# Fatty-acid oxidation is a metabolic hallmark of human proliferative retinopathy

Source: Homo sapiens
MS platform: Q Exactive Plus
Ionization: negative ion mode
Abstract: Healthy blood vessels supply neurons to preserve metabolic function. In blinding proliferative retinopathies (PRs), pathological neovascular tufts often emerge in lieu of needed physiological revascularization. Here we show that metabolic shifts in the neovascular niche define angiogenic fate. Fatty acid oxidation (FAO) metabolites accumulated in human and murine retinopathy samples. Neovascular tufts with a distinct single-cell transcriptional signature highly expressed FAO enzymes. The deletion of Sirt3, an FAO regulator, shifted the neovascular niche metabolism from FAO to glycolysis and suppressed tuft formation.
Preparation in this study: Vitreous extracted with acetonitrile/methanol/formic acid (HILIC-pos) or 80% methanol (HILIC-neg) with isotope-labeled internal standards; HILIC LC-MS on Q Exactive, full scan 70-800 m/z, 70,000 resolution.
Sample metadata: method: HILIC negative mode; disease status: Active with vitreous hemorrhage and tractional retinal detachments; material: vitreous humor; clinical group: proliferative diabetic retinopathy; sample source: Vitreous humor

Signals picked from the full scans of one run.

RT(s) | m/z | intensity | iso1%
226 | 486.316 | 3.3e5 | -
226 | 385.008 | 2.7e5 | -
226 | 501.117 | 2.6e5 | -
226 | 383.233 | 2.3e5 | -
226 | 399.024 | 1.7e5 | -
226 | 468.303 | 1.5e5 | -
227 | 157.032 | 1.5e5 | -
227 | 538.346 | 1.3e5 | -
227 | 214.079 | 2.1e5 | -
227 | 543.354 | 1.7e5 | -
227 | 450.323 | 1.6e5 | -
227 | 253.075 | 4.3e5 | -
227 | 114.020 | 2.6e5 | -
227 | 100.934 | 2.2e5 | -
227 | 442.271 | 1.6e5 | -
227 | 113.036 | 4.5e5 | -
228 | 213.049 | 1.5e6 | 8
228 | 485.313 | 9.7e5 | -
228 | 131.083 | 7.5e5 | -
228 | 525.343 | 7.2e5 | 45
228 | 295.052 | 3.1e5 | -
228 | 299.006 | 2.8e5 | -
228 | 508.317 | 2.7e5 | -
228 | 413.004 | 2.2e5 | -
228 | 739.003 | 1.9e5 | -
228 | 506.302 | 1.7e5 | -
228 | 105.044 | 1.5e5 | -
228 | 583.121 | 1.4e5 | -
228 | 337.111 | 7.0e5 | -
228 | 108.996 | 5.1e5 | -
228 | 425.291 | 5.0e5 | 27
228 | 364.239 | 4.7e5 | -
228 | 212.085 | 3.4e5 | -
228 | 195.051 | 2.3e5 | -
228 | 493.318 | 2.1e5 | -
228 | 377.056 | 2.1e5 | -
228 | 513.055 | 2.0e5 | -
228 | 285.047 | 1.8e5 | -
228 | 727.364 | 1.6e5 | -
228 | 495.304 | 1.5e5 | -
228 | 159.030 | 2.9e5 | -
228 | 214.082 | 2.6e5 | -
228 | 82.003 | 2.6e5 | -
228 | 136.991 | 1.8e5 | -
228 | 467.012 | 1.4e5 | -
228 | 554.372 | 2.3e5 | -
229 | 434.299 | 3.1e5 | -
229 | 286.105 | 2.5e5 | -
229 | 235.017 | 1.7e5 | -
229 | 317.035 | 1.5e5 | -
229 | 258.047 | 3.7e5 | -
229 | 635.360 | 2.6e5 | -
229 | 459.059 | 2.1e5 | -
229 | 278.154 | 2.0e5 | -
229 | 157.048 | 2.0e5 | -
229 | 229.069 | 4.4e5 | -
229 | 318.069 | 1.7e5 | -
229 | 451.307 | 1.6e5 | -
230 | 236.065 | 1.6e6 | 10
230 | 267.046 | 5.6e5 | -
230 | 340.051 | 3.0e5 | -
230 | 140.994 | 1.6e5 | -
230 | 178.087 | 1.5e5 | -
230 | 209.073 | 1.5e5 | -
230 | 422.054 | 1.9e5 | -
230 | 427.110 | 1.4e5 | -
230 | 345.107 | 5.1e5 | -
230 | 481.318 | 3.2e5 | -
230 | 212.084 | 3.1e5 | -
230 | 212.065 | 3.1e5 | -
230 | 160.911 | 2.5e5 | -
230 | 280.091 | 1.5e5 | -
231 | 80.917 | 1.6e6 | -
231 | 212.086 | 3.1e5 | -
231 | 485.024 | 1.4e5 | -
231 | 93.034 | 1.3e5 | -
231 | 116.972 | 8.2e5 | -
231 | 349.050 | 4.9e5 | -
231 | 290.024 | 2.2e5 | -
232 | 268.042 | 6.3e5 | -
232 | 494.302 | 6.1e5 | -
232 | 266.076 | 4.0e5 | -
232 | 431.053 | 3.8e5 | -
232 | 177.023 | 3.3e5 | -
232 | 143.024 | 2.9e5 | -
232 | 230.065 | 2.6e5 | -
232 | 214.079 | 1.9e5 | -
232 | 596.055 | 1.4e5 | -
232 | 151.040 | 1.3e5 | -
232 | 130.051 | 6.4e5 | -
232 | 432.048 | 4.1e5 | -
232 | 160.922 | 3.1e5 | -
232 | 212.054 | 2.9e5 | -
232 | 514.051 | 2.7e5 | -
232 | 493.318 | 1.8e5 | -
232 | 208.020 | 1.6e5 | -
232 | 350.045 | 5.4e5 | -
232 | 141.030 | 2.7e5 | -
232 | 581.371 | 2.6e5 | -
232 | 171.020 | 1.9e5 | -
232 | 88.040 | 3.3e5 | -
232 | 246.044 | 2.1e5 | -
232 | 521.022 | 1.9e5 | -
232 | 231.060 | 1.5e5 | -
233 | 297.057 | 1.7e5 | -
233 | 141.036 | 1.4e5 | -
233 | 439.019 | 4.5e5 | -
233 | 581.044 | 4.0e5 | -
233 | 162.920 | 3.2e5 | -
233 | 663.048 | 2.3e5 | -
233 | 321.018 | 2.1e5 | -
233 | 264.016 | 1.5e5 | -
233 | 137.024 | 9.7e5 | -
233 | 275.012 | 9.5e5 | -
233 | 499.040 | 9.1e5 | -
233 | 217.003 | 8.3e5 | -
233 | 201.026 | 2.9e5 | -
233 | 553.338 | 2.0e5 | -
233 | 530.342 | 1.9e5 | -
233 | 608.991 | 1.6e5 | -
234 | 365.045 | 8.2e5 | -
234 | 192.930 | 6.8e5 | -
234 | 357.016 | 6.3e5 | -
234 | 211.020 | 6.0e5 | -
234 | 444.985 | 4.3e5 | -
234 | 529.050 | 2.9e5 | -
234 | 293.023 | 2.7e5 | -
234 | 100.497 | 1.8e5 | -
234 | 254.961 | 1.8e5 | -
234 | 242.065 | 1.6e5 | -
234 | 403.021 | 1.5e5 | -
234 | 379.060 | 1.5e5 | -
234 | 380.056 | 1.5e5 | -
234 | 157.012 | 1.5e6 | -
234 | 362.982 | 1.3e6 | -
234 | 283.041 | 9.0e5 | 8
234 | 447.048 | 6.0e5 | -
234 | 364.979 | 3.8e5 | -
234 | 526.988 | 3.6e5 | -
234 | 446.982 | 3.3e5 | -
234 | 158.912 | 2.8e5 | -
234 | 160.911 | 2.2e5 | -
234 | 394.990 | 1.7e5 | -
234 | 118.264 | 1.6e5 | -
234 | 190.933 | 6.9e5 | -
234 | 193.009 | 6.7e5 | -
234 | 168.078 | 2.9e5 | -
234 | 320.971 | 2.8e5 | -
234 | 503.278 | 2.3e5 | -
234 | 604.896 | 2.3e5 | -
234 | 402.975 | 1.7e5 | -
234 | 241.069 | 1.7e5 | -
235 | 94.925 | 1.7e6 | -
235 | 143.032 | 1.2e6 | -
235 | 310.989 | 7.8e5 | -
235 | 161.994 | 6.2e5 | -
235 | 256.532 | 4.2e5 | -
235 | 117.976 | 3.5e5 | -
235 | 474.996 | 2.9e5 | -
235 | 332.971 | 2.5e5 | -
235 | 111.006 | 2.4e5 | -
235 | 256.539 | 1.7e5 | -
235 | 141.012 | 1.4e6 | -
235 | 280.979 | 1.3e6 | 6
235 | 129.017 | 7.3e5 | -
235 | 174.002 | 3.4e5 | -
235 | 329.128 | 2.4e5 | -
235 | 395.055 | 2.3e5 | -
235 | 231.048 | 2.2e5 | -
235 | 501.299 | 2.0e5 | -
235 | 283.086 | 1.8e5 | -
235 | 152.033 | 1.7e5 | -
235 | 486.297 | 1.6e5 | -
235 | 420.940 | 1.6e5 | -
235 | 569.335 | 1.4e5 | -
235 | 555.356 | 1.3e6 | 26
235 | 198.976 | 1.0e6 | -
235 | 529.339 | 9.5e5 | -
235 | 137.024 | 8.5e5 | -
235 | 524.312 | 7.7e5 | 26
235 | 498.296 | 7.4e5 | 25
235 | 392.993 | 5.9e5 | -
235 | 567.355 | 5.4e5 | 30
235 | 425.066 | 4.4e5 | -
235 | 557.335 | 4.2e5 | -
235 | 472.281 | 4.0e5 | -
235 | 571.351 | 3.4e5 | -
235 | 241.031 | 3.3e5 | -
235 | 581.371 | 3.1e5 | -
235 | 584.382 | 3.0e5 | -
235 | 250.968 | 2.9e5 | -
235 | 583.350 | 2.8e5 | -
235 | 538.327 | 2.8e5 | -
235 | 327.068 | 2.7e5 | -
235 | 598.398 | 2.7e5 | -
235 | 163.991 | 2.6e5 | -
235 | 512.312 | 2.6e5 | -
235 | 117.372 | 2.6e5 | -
235 | 689.416 | 2.5e5 | -
235 | 341.000 | 2.5e5 | -
235 | 76.842 | 2.0e5 | -
235 | 505.005 | 1.9e5 | -
235 | 725.393 | 1.9e5 | -
235 | 539.325 | 1.8e5 | -
235 | 536.312 | 1.7e5 | -
235 | 420.727 | 1.5e5 | -
235 | 160.999 | 8.7e5 | -
235 | 269.088 | 3.6e5 | -
235 | 169.989 | 3.5e5 | -
235 | 473.265 | 3.2e5 | -
235 | 312.986 | 3.2e5 | -
235 | 522.297 | 3.1e5 | -
235 | 340.935 | 2.6e5 | -
235 | 152.884 | 2.3e5 | -
235 | 393.089 | 2.2e5 | -
235 | 370.945 | 1.9e5 | -
235 | 450.951 | 1.5e5 | -
235 | 499.281 | 1.5e5 | -
236 | 338.938 | 4.1e5 | -
236 | 102.957 | 2.6e5 | -
236 | 258.931 | 2.6e5 | -
236 | 249.976 | 1.8e5 | -
236 | 165.042 | 4.7e5 | -
236 | 368.948 | 3.3e5 | -
236 | 174.931 | 2.1e5 | -
236 | 423.003 | 1.8e5 | -
236 | 226.924 | 1.7e5 | -
236 | 286.945 | 4.9e5 | -
236 | 288.942 | 2.5e5 | -
236 | 318.953 | 2.0e5 | -
236 | 256.934 | 3.5e5 | -
236 | 344.904 | 2.9e5 | -
236 | 314.893 | 2.7e5 | -
236 | 197.032 | 2.4e5 | -
236 | 260.994 | 2.2e5 | -
236 | 176.928 | 2.1e5 | -
237 | 322.856 | 4.9e5 | -
237 | 270.975 | 3.4e5 | -
237 | 288.986 | 2.9e5 | -
237 | 212.065 | 2.5e5 | -
237 | 213.074 | 2.3e5 | -
237 | 380.815 | 2.0e5 | -
237 | 263.104 | 1.6e6 | -
237 | 197.808 | 1.0e6 | -
237 | 145.014 | 7.2e5 | -
237 | 74.025 | 6.4e5 | -
237 | 177.023 | 6.2e5 | -
237 | 262.900 | 4.5e5 | -
237 | 228.986 | 4.3e5 | -
237 | 320.859 | 4.2e5 | -
237 | 264.897 | 4.0e5 | -
237 | 162.996 | 3.6e5 | -
237 | 142.051 | 3.5e5 | -
237 | 257.819 | 3.1e5 | -
237 | 96.970 | 2.8e5 | -
237 | 201.058 | 2.5e5 | -
237 | 171.020 | 2.2e5 | -
237 | 324.853 | 2.0e5 | -
237 | 131.071 | 1.8e5 | -
237 | 130.957 | 1.7e5 | -
237 | 134.895 | 1.6e6 | -
237 | 203.020 | 9.7e5 | -
237 | 195.811 | 7.4e5 | -
237 | 136.892 | 5.9e5 | -
237 | 209.057 | 3.6e5 | -
237 | 204.088 | 3.6e5 | -
237 | 132.996 | 3.1e5 | -
237 | 374.914 | 2.7e5 | -
237 | 163.025 | 2.7e5 | -
237 | 135.895 | 2.6e5 | -
237 | 562.590 | 2.3e5 | -
237 | 346.901 | 2.2e5 | -
237 | 159.030 | 2.0e5 | -
237 | 290.991 | 1.9e5 | -
237 | 174.041 | 1.8e5 | -
237 | 205.017 | 1.1e6 | -
237 | 254.080 | 6.8e5 | -
237 | 144.067 | 6.4e5 | -
237 | 206.939 | 4.8e5 | -
237 | 75.009 | 3.9e5 | -
237 | 133.051 | 2.8e5 | -
237 | 164.836 | 2.7e5 | -
237 | 345.156 | 2.6e5 | -
237 | 163.061 | 1.8e5 | -
237 | 242.176 | 1.8e5 | -
238 | 116.035 | 1.4e6 | -
238 | 468.327 | 1.1e6 | 27
238 | 258.997 | 6.6e5 | -
238 | 199.805 | 5.0e5 | -
238 | 500.635 | 3.9e5 | -
238 | 255.822 | 3.2e5 | -
238 | 446.671 | 3.2e5 | -
238 | 504.630 | 3.1e5 | -
238 | 256.077 | 2.9e5 | -
238 | 303.072 | 2.2e5 | -
238 | 309.082 | 1.9e5 | -
238 | 204.942 | 7.8e5 | -
238 | 444.674 | 5.2e5 | -
238 | 384.719 | 4.1e5 | -
238 | 316.956 | 3.7e5 | -
238 | 125.001 | 3.4e5 | -
238 | 111.009 | 3.3e5 | -
238 | 134.061 | 2.2e5 | -
238 | 212.002 | 1.2e6 | -
238 | 328.757 | 9.0e5 | -
238 | 324.763 | 6.4e5 | -
238 | 128.892 | 4.7e5 | -
238 | 382.721 | 2.7e5 | -
238 | 136.878 | 2.4e5 | -
238 | 502.632 | 4.1e5 | -
239 | 326.760 | 9.3e5 | -
239 | 147.987 | 7.6e5 | 14
239 | 386.716 | 5.1e5 | -
239 | 442.677 | 5.3e5 | -
239 | 388.713 | 2.8e5 | -
239 | 560.593 | 2.6e5 | -
239 | 440.680 | 2.1e5 | -
239 | 274.792 | 2.0e5 | -
239 | 138.875 | 1.9e5 | -
239 | 272.795 | 1.1e6 | -
239 | 117.056 | 4.8e5 | -
239 | 330.754 | 4.6e5 | -
240 | 337.096 | 2.9e5 | -
240 | 214.836 | 2.8e5 | -
240 | 212.839 | 1.1e6 | -
240 | 262.945 | 3.6e5 | -
240 | 314.006 | 3.0e5 | -
240 | 263.060 | 2.0e5 | -
240 | 85.029 | 8.7e5 | -
240 | 666.980 | 3.3e5 | -
240 | 150.023 | 3.1e5 | -
240 | 85.361 | 2.4e5 | -
240 | 307.049 | 2.3e5 | -
240 | 83.657 | 2.2e5 | -
241 | 415.074 | 3.5e5 | -
241 | 321.064 | 3.4e5 | -
241 | 190.072 | 3.0e5 | -
241 | 82.030 | 8.9e5 | -
241 | 161.046 | 7.6e5 | -
241 | 223.046 | 5.0e5 | -
241 | 174.017 | 2.2e5 | -
241 | 127.023 | 2.6e5 | -
241 | 209.081 | 2.1e5 | -
241 | 75.834 | 1.7e5 | -
241 | 195.033 | 6.7e5 | -
241 | 174.077 | 2.4e5 | -
241 | 115.021 | 2.1e5 | -
241 | 244.762 | 1.4e5 | -
241 | 75.068 | 1.4e5 | -
242 | 111.009 | 1.6e6 | -
242 | 227.968 | 5.2e5 | 17
242 | 240.984 | 4.2e5 | -
242 | 205.887 | 4.1e5 | -
242 | 385.126 | 2.9e5 | -
242 | 130.981 | 2.4e5 | -
242 | 315.002 | 2.0e5 | -
242 | 340.923 | 1.9e5 | -
242 | 244.979 | 1.8e5 | -
242 | 322.957 | 1.8e5 | -
242 | 236.572 | 1.8e5 | -
242 | 130.040 | 1.6e5 | -
242 | 148.033 | 1.5e5 | -
242 | 264.942 | 1.4e5 | -
242 | 376.967 | 1.1e6 | 16
242 | 280.979 | 7.7e5 | -
242 | 318.962 | 5.7e5 | -
242 | 149.991 | 2.5e5 | -
242 | 163.007 | 2.3e5 | -
242 | 206.935 | 2.2e5 | -
242 | 311.902 | 2.1e5 | -
242 | 429.089 | 1.8e5 | -
242 | 177.023 | 1.7e5 | -
242 | 262.060 | 1.6e5 | -
242 | 558.596 | 1.5e5 | -
242 | 184.968 | 1.4e5 | -
242 | 145.062 | 2.8e5 | -
242 | 207.884 | 2.1e5 | -
242 | 251.023 | 2.0e5 | -
242 | 212.064 | 2.0e5 | -
242 | 192.998 | 1.3e5 | -
242 | 286.935 | 8.9e5 | -
242 | 310.902 | 8.4e5 | -
242 | 305.945 | 6.2e5 | 19
242 | 270.975 | 4.2e5 | -
242 | 216.088 | 2.6e5 | -
242 | 131.035 | 2.4e5 | -
242 | 424.880 | 1.6e5 | -
242 | 421.030 | 1.5e5 | -
243 | 187.073 | 1.3e6 | -
243 | 140.976 | 1.2e6 | -
243 | 341.001 | 1.1e6 | -
243 | 292.892 | 8.2e5 | -
243 | 306.943 | 4.1e5 | -
243 | 202.929 | 3.6e5 | -
243 | 418.978 | 2.6e5 | -
243 | 253.935 | 2.3e5 | -
243 | 311.894 | 1.6e5 | -
243 | 108.920 | 1.6e5 | -
243 | 294.889 | 1.5e5 | -
243 | 149.046 | 7.7e5 | -
